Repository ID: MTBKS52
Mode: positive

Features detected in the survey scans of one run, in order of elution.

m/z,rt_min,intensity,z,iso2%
202.952,1.18,5.4e0,-,-
141.020,1.20,5.4e1,-,-
177.040,1.20,5.3e1,-,-
148.061,1.21,3.0e1,-,-
134.046,1.21,7.9e0,-,-
344.967,1.21,7.1e0,-,-
154.998,1.22,8.1e0,-,-
143.960,1.24,9.8e0,-,-
102.088,1.24,9.1e0,-,-
157.010,1.25,8.1e0,-,-
128.072,1.25,6.4e0,-,-
112.955,1.25,6.1e0,-,-
263.022,1.26,5.0e1,-,-
128.948,1.26,2.2e1,-,-
115.041,1.26,7.4e0,-,-
145.048,1.26,7.1e0,-,-
115.965,1.26,6.1e0,-,-
152.058,1.27,4.9e1,-,-
114.969,1.27,1.1e1,-,-
169.984,1.28,1.5e1,-,-
460.211,1.28,9.1e0,-,-
138.054,1.28,6.1e0,-,-
127.035,1.29,1.1e1,-,-
129.038,1.29,9.1e0,-,-
127.039,1.29,1.5e1,-,-
277.038,1.30,4.9e1,-,-
115.037,1.30,1.1e1,-,-
223.068,1.30,5.8e0,-,-
136.064,1.31,3.6e1,-,-
128.953,1.31,2.4e1,-,-
364.068,1.33,4.4e1,-,-
130.047,1.33,1.6e1,-,-
141.960,1.34,5.1e1,-,-
124.039,1.34,1.9e1,-,-
157.016,1.34,1.8e1,-,-
329.924,1.34,8.1e0,-,-
141.017,1.35,1.5e1,-,-
338.099,1.35,1.1e1,-,-
229.150,1.36,6.0e0,-,-
169.015,1.37,3.8e1,-,-
212.964,1.37,6.4e0,-,-
147.068,1.37,6.1e0,-,-
322.092,1.38,8.1e0,-,-
242.993,1.39,4.1e1,-,-
113.026,1.39,1.2e1,-,-
117.930,1.39,8.1e0,-,-
275.992,1.40,1.6e1,-,-
283.949,1.40,1.2e1,-,-
102.094,1.40,1.0e1,-,-
134.043,1.41,8.1e0,-,-
158.964,1.44,3.2e1,-,-
102.088,1.44,9.5e0,-,-
259.955,1.45,6.1e0,-,-
130.968,1.45,2.7e1,-,-
118.943,1.45,8.1e0,-,-
346.115,1.46,1.0e1,-,-
143.032,1.47,5.3e1,-,-
227.013,1.47,4.8e1,-,-
320.144,1.47,2.2e1,-,-
123.010,1.47,2.1e1,-,-
187.022,1.47,1.7e1,-,-
364.052,1.47,1.2e1,-,-
125.023,1.48,5.0e1,-,-
406.148,1.49,4.3e1,-,-
643.160,1.49,1.3e1,-,-
223.069,1.49,1.1e1,-,-
147.073,1.49,5.8e0,-,-
175.023,1.50,5.3e1,-,-
410.020,1.50,2.6e1,-,-
433.977,1.50,2.3e1,-,-
123.052,1.50,9.1e0,-,-
229.155,1.51,4.4e1,-,-
263.957,1.51,3.4e1,-,-
187.104,1.51,2.4e1,-,-
112.007,1.51,7.1e0,-,-
435.983,1.51,1.9e1,-,-
201.957,1.52,3.5e1,-,-
346.124,1.52,2.8e1,-,-
104.105,1.52,1.6e1,-,-
102.088,1.53,1.2e1,-,-
145.935,1.53,6.2e0,-,-
217.000,1.55,7.3e0,-,-
130.969,1.56,2.7e1,-,-
128.952,1.57,2.9e1,-,-
186.961,1.57,1.1e1,-,-
141.961,1.59,5.5e1,-,-
130.050,1.59,4.3e1,-,-
113.965,1.59,3.7e1,-,-
381.076,1.59,1.4e1,-,-
114.975,1.59,1.4e1,-,-
158.964,1.60,3.6e1,-,-
143.957,1.60,2.0e1,-,-
170.079,1.61,1.0e1,-,-
102.093,1.61,1.0e1,-,-
229.154,1.62,1.2e1,-,-
111.973,1.63,6.1e0,-,-
128.949,1.65,2.5e1,-,-
104.105,1.66,1.2e1,-,-
275.986,1.66,8.4e0,-,-
154.969,1.66,6.1e0,-,-
201.956,1.67,1.0e1,-,-
102.011,1.68,6.1e0,-,-
158.960,1.69,4.4e1,-,-
117.937,1.69,1.3e1,-,-
143.032,1.69,5.1e0,-,-
130.969,1.70,2.9e1,-,-
127.041,1.70,1.0e1,-,-
381.087,1.71,9.1e0,-,-
113.967,1.72,2.7e1,-,-
145.924,1.72,7.1e0,-,-
278.573,1.73,1.1e1,-,-
275.892,1.77,1.0e1,-,-
143.040,1.78,5.1e0,-,-
190.074,1.78,1.5e1,-,-
102.089,1.78,1.2e1,-,-
117.937,1.79,2.1e1,-,-
145.927,1.79,1.7e1,-,-
130.969,1.80,2.2e1,-,-
128.953,1.81,3.4e1,-,-
514.133,1.81,3.1e1,-,-
129.021,1.81,8.1e0,-,-
116.068,1.81,6.1e0,-,-
330.061,1.82,2.9e1,-,-
219.137,1.82,9.2e0,-,-
111.971,1.83,6.1e0,-,-
115.038,1.84,7.1e0,-,-
104.106,1.85,1.2e1,-,-
115.970,1.87,8.1e0,-,-
113.968,1.88,4.8e1,-,-
357.067,1.88,9.1e0,-,-
355.074,1.89,5.6e1,-,-
130.050,1.89,4.3e1,-,-
298.566,1.89,3.8e1,-,-
148.054,1.89,1.7e1,-,-
213.122,1.89,6.1e0,-,-
113.964,1.89,4.2e1,-,-
299.072,1.89,1.5e1,-,-
361.005,1.89,1.3e1,-,-
189.957,1.90,3.2e1,-,-
221.092,1.90,1.4e1,-,-
241.155,1.91,3.3e1,-,-
229.150,1.91,2.6e1,-,-
142.959,1.91,5.1e0,-,-
158.005,1.93,1.5e1,-,-
141.961,1.94,4.9e1,-,-
169.014,1.94,3.6e1,-,-
102.013,1.94,9.1e0,-,-
130.012,1.94,8.1e0,-,-
158.000,1.94,1.6e1,-,-
130.967,1.95,3.2e1,-,-
111.017,1.95,1.0e1,-,-
357.213,1.97,1.9e1,-,-
260.158,1.99,2.7e1,-,-
390.198,2.00,6.1e0,-,-
186.955,2.01,2.1e1,-,-
115.965,2.02,8.1e0,-,-
147.043,2.02,5.1e0,-,-
116.070,2.04,2.5e1,-,-
258.139,2.04,2.0e1,-,-
117.938,2.04,8.1e0,-,-
284.104,2.05,2.5e1,-,-
269.107,2.05,1.0e1,-,-
152.058,2.06,4.0e1,-,-
130.051,2.07,7.1e0,-,-
128.953,2.09,3.4e1,-,-
139.019,2.10,7.1e0,-,-
130.967,2.11,4.1e1,-,-
115.969,2.11,1.1e1,-,-
171.115,2.11,7.1e0,-,-
307.073,2.11,1.0e1,-,-
111.016,2.12,1.5e1,-,-
102.093,2.12,1.3e1,-,-
346.112,2.13,3.6e1,-,-
335.178,2.13,1.8e1,-,-
145.927,2.13,1.2e1,-,-
201.124,2.13,9.1e0,-,-
113.964,2.14,5.4e1,-,-
422.114,2.16,3.0e1,-,-
102.015,2.16,1.2e1,-,-
158.006,2.18,2.9e1,-,-
143.956,2.18,1.5e1,-,-
102.007,2.18,7.0e0,-,-
120.081,2.21,7.1e0,-,-
112.960,2.23,1.3e1,-,-
150.059,2.24,1.0e1,-,-
117.934,2.25,1.1e1,-,-
158.003,2.26,2.2e1,-,-
159.957,2.26,6.1e0,-,-
182.978,2.27,7.1e0,-,-
137.065,2.27,5.5e0,-,-
358.207,2.27,2.4e1,-,-
112.015,2.27,7.9e0,-,-
296.130,2.29,2.4e1,-,-
253.124,2.30,1.2e1,-,-
156.970,2.30,7.1e0,-,-
347.185,2.30,7.1e0,-,-
130.966,2.32,4.0e1,-,-
114.969,2.32,1.1e1,-,-
189.120,2.33,2.7e1,-,-
120.076,2.33,1.1e1,-,-
130.010,2.33,1.1e1,-,-
128.951,2.33,4.8e1,-,-
186.956,2.34,2.8e1,-,-
158.001,2.34,2.2e1,-,-
111.982,2.34,1.1e1,-,-
112.011,2.36,9.1e0,-,-
102.015,2.37,1.2e1,-,-
112.018,2.37,6.1e0,-,-
143.955,2.38,8.1e0,-,-
182.958,2.40,7.0e0,-,-
215.144,2.43,1.1e1,-,-
535.125,2.43,7.4e0,-,-
130.009,2.44,1.5e1,-,-
111.976,2.44,9.5e0,-,-
179.045,2.44,7.1e0,-,-
130.967,2.46,4.5e1,-,-
158.001,2.47,2.4e1,-,-
154.975,2.48,9.1e0,-,-
145.932,2.49,1.3e1,-,-
114.974,2.49,1.2e1,-,-
117.936,2.49,9.2e0,-,-
417.234,2.49,7.1e0,-,-
100.505,2.51,6.1e0,-,-
116.071,2.53,1.3e1,-,-
159.958,2.53,6.1e0,-,-
131.047,2.55,3.2e1,-,-
149.064,2.56,2.4e1,-,-
103.055,2.56,2.1e1,-,-
745.366,2.57,9.1e0,-,-
374.202,2.59,1.2e1,-,-
139.020,2.60,1.2e1,-,-
130.006,2.61,9.1e0,-,-
434.158,2.62,4.5e1,-,-
102.091,2.62,1.0e1,-,-
143.111,2.62,6.1e0,-,-
131.964,2.62,6.1e0,-,-
186.954,2.63,2.7e1,-,-
115.961,2.63,1.2e1,-,-
112.961,2.63,1.0e1,-,-
145.931,2.65,1.2e1,-,-
169.982,2.65,6.1e0,-,-
157.134,2.66,1.0e1,-,-
143.040,2.66,5.1e0,-,-
203.137,2.66,3.7e1,-,-
110.024,2.66,7.1e0,-,-
158.002,2.67,2.5e1,-,-
362.191,2.67,7.1e0,-,-
130.968,2.68,4.9e1,-,-
186.959,2.68,2.6e1,-,-
111.019,2.68,1.9e1,-,-
236.943,2.70,5.1e0,-,-
169.974,2.71,8.1e0,-,-
404.144,2.72,5.2e1,-,-
308.092,2.72,4.5e1,-,-
286.176,2.72,1.0e1,-,-
149.025,2.73,6.1e0,-,-
141.960,2.74,5.0e1,-,-
111.023,2.75,1.9e1,-,-
279.139,2.76,2.1e1,-,-
112.020,2.77,8.1e0,-,-
102.012,2.77,1.4e1,-,-
229.120,2.77,8.1e0,-,-
308.088,2.79,4.1e1,-,-
516.239,2.80,1.7e1,-,-
102.092,2.81,1.2e1,-,-
159.962,2.81,8.1e0,-,-
155.003,2.82,1.0e1,-,-
128.949,2.82,3.6e1,-,-
130.010,2.82,1.2e1,-,-
158.004,2.83,3.1e1,-,-
186.961,2.84,2.4e1,-,-
236.949,2.84,6.1e0,-,-
111.017,2.85,1.8e1,-,-
102.011,2.87,1.5e1,-,-
110.014,2.87,8.1e0,-,-
100.511,2.88,8.1e0,-,-
141.963,2.89,4.5e1,-,-
111.986,2.90,1.5e1,-,-
112.016,2.92,1.6e1,-,-
110.019,2.93,1.0e1,-,-
247.124,2.93,2.1e1,-,-
143.960,2.93,1.1e1,-,-
314.182,2.94,2.0e1,-,-
229.156,2.94,1.6e1,-,-
430.189,2.96,1.5e1,-,-
117.933,2.96,6.2e0,-,-
130.009,2.97,1.5e1,-,-
332.214,2.97,1.4e1,-,-
128.952,2.99,4.3e1,-,-
114.972,3.02,1.4e1,-,-
110.018,3.02,1.0e1,-,-
186.956,3.04,2.3e1,-,-
112.962,3.05,1.1e1,-,-
231.172,3.09,3.6e1,-,-
206.047,3.09,1.6e1,-,-
182.982,3.09,6.1e0,-,-
156.975,3.09,9.1e0,-,-
229.156,3.12,4.6e1,-,-
114.969,3.12,1.2e1,-,-
159.964,3.12,9.1e0,-,-
171.991,3.13,6.1e0,-,-
145.931,3.14,1.7e1,-,-
102.089,3.15,1.2e1,-,-
100.509,3.15,8.1e0,-,-
158.005,3.17,3.1e1,-,-
111.979,3.19,1.3e1,-,-
169.976,3.20,6.1e0,-,-
110.017,3.21,1.0e1,-,-
190.077,3.22,1.0e1,-,-
593.200,3.23,2.1e1,-,-
424.215,3.23,8.1e0,-,-
113.064,3.23,6.1e0,-,-
112.014,3.24,1.1e1,-,-
307.169,3.25,4.4e1,-,-
102.011,3.25,1.4e1,-,-
115.963,3.26,1.2e1,-,-
111.986,3.28,1.4e1,-,-
727.206,3.28,1.2e1,-,-
359.225,3.30,5.5e1,-,-
154.997,3.30,1.4e1,-,-
114.970,3.30,1.3e1,-,-
100.506,3.30,6.1e0,-,-
139.983,3.31,8.7e0,-,-
449.106,3.33,3.5e1,-,-
149.953,3.33,6.1e0,-,-
110.021,3.34,1.2e1,-,-
139.030,3.36,6.1e0,-,-
145.928,3.37,9.8e0,-,-
169.985,3.38,8.1e0,-,-
599.162,3.39,3.0e1,1,-
111.986,3.39,1.7e1,-,-
159.971,3.40,1.0e1,-,-
117.934,3.41,9.2e0,-,-
130.008,3.43,1.5e1,-,-
112.954,3.45,8.1e0,-,-
116.973,3.45,6.2e0,-,-
158.007,3.46,3.1e1,-,-
102.090,3.46,1.3e1,-,-
141.960,3.47,5.4e1,-,-
171.999,3.47,7.1e0,-,-
111.983,3.48,2.0e1,-,-
110.017,3.50,1.3e1,-,-
149.952,3.50,9.1e0,-,-
114.972,3.50,8.3e0,-,-
139.027,3.52,6.1e0,-,-
115.970,3.53,8.1e0,-,-
334.035,3.55,2.6e1,-,-
102.010,3.55,9.1e0,-,-
127.083,3.56,1.5e1,-,-
102.090,3.56,1.3e1,-,-
116.074,3.56,6.1e0,-,-
295.127,3.59,1.1e1,-,-
100.511,3.59,7.1e0,-,-
597.146,3.59,4.2e1,-,-
318.035,3.61,8.1e0,-,-
1161.267,3.62,4.8e1,-,-
634.058,3.62,4.1e1,-,-
114.967,3.62,9.1e0,-,-
436.174,3.64,4.1e1,-,-
130.154,3.64,1.2e1,-,-
339.543,3.64,6.1e0,-,-
436.181,3.64,4.2e1,-,-
102.013,3.66,1.1e1,-,-
142.967,3.66,6.1e0,-,-
112.960,3.67,1.1e1,-,-
100.504,3.70,8.1e0,-,-
130.005,3.70,9.1e0,-,-
143.962,3.70,7.7e0,-,-
616.263,3.71,1.9e1,-,-
401.158,3.72,5.1e1,-,-
744.190,3.72,1.3e1,-,-
743.196,3.73,2.3e1,-,-
110.017,3.73,9.1e0,-,-
139.019,3.73,5.1e0,-,-
186.960,3.74,2.9e1,-,-
186.957,3.75,2.3e1,-,-
158.000,3.75,3.8e1,-,-
111.981,3.75,1.7e1,-,-
113.968,3.76,4.9e1,-,-
112.960,3.78,1.2e1,-,-
117.940,3.78,8.1e0,-,-
139.024,3.78,7.1e0,-,-
581.372,3.80,3.1e1,-,-
600.125,3.80,2.2e1,-,-
635.069,3.81,5.0e1,-,-
1795.322,3.81,4.4e1,-,-
1796.364,3.81,3.1e1,-,-
423.180,3.81,2.5e1,-,-
724.057,3.81,2.0e1,-,-
1246.178,3.81,1.2e1,-,-
1504.769,3.81,1.0e1,-,-
584.331,3.81,5.1e1,-,-
1183.271,3.81,2.7e1,-,-
675.094,3.81,2.2e1,-,-
603.128,3.82,4.9e1,-,-
607.117,3.82,1.4e1,-,-
634.552,3.83,1.8e1,-,-
406.164,3.85,4.6e1,-,-
100.509,3.85,5.1e0,-,-
141.963,3.86,3.7e1,-,-
